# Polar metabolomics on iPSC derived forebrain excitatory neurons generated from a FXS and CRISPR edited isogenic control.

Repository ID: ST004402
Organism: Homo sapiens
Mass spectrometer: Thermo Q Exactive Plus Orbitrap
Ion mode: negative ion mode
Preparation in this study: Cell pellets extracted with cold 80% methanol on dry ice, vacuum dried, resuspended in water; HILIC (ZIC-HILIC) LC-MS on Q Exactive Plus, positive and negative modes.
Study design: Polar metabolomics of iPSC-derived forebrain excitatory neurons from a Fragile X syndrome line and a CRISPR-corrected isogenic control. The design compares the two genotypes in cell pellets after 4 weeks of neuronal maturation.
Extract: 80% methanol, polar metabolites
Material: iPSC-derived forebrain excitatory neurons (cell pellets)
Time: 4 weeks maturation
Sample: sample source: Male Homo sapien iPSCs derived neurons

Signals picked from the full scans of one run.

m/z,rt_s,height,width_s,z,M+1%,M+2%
155.045,621,3.1e4,9,-,-,-
259.022,623,1.1e5,13,1,5,-
338.989,623,3.9e4,10,-,-,-
151.037,624,4.5e4,13,-,-,-
425.081,625,1.0e5,11,1,14,-
96.008,626,1.7e5,4,-,-,-
146.045,626,1.4e5,13,-,-,-
521.020,626,4.1e4,13,-,-,-
226.035,626,4.0e4,13,-,-,-
151.075,626,3.2e4,47,-,-,-
95.060,626,3.1e4,12,-,-,-
325.065,626,5.1e4,10,1,12,-
423.043,627,7.4e4,10,1,25,-
252.952,627,7.2e4,14,-,-,-
135.030,627,4.8e4,4,-,-,-
629.276,627,4.7e4,13,-,-,-
153.030,627,4.1e4,6,-,-,-
115.029,627,3.7e4,6,-,-,-
149.054,627,3.4e4,7,-,-,-
108.032,627,3.2e4,10,-,-,-
132.039,627,3.1e4,6,-,-,-
122.975,627,3.0e4,10,-,-,-
136.039,627,3.0e4,10,-,-,-
226.109,627,3.0e4,6,-,-,-
615.260,628,4.8e4,15,-,-,-
489.077,629,8.1e4,11,-,-,-
443.017,629,7.8e4,12,1,18,-
461.027,629,4.6e4,13,1,17,-
130.032,629,3.9e4,10,-,-,-
135.049,629,3.1e4,10,-,-,-
118.997,630,3.7e4,13,-,-,-
156.066,630,3.5e4,13,-,-,-
123.901,630,3.4e4,23,-,-,-
421.066,631,1.1e5,16,1,16,-
209.030,632,1.0e5,15,-,-,-
454.839,632,4.2e4,47,-,-,-
155.045,632,3.4e4,12,-,-,-
554.824,633,4.6e4,38,-,-,-
548.807,633,3.1e4,54,-,-,-
532.843,635,5.8e4,54,-,-,-
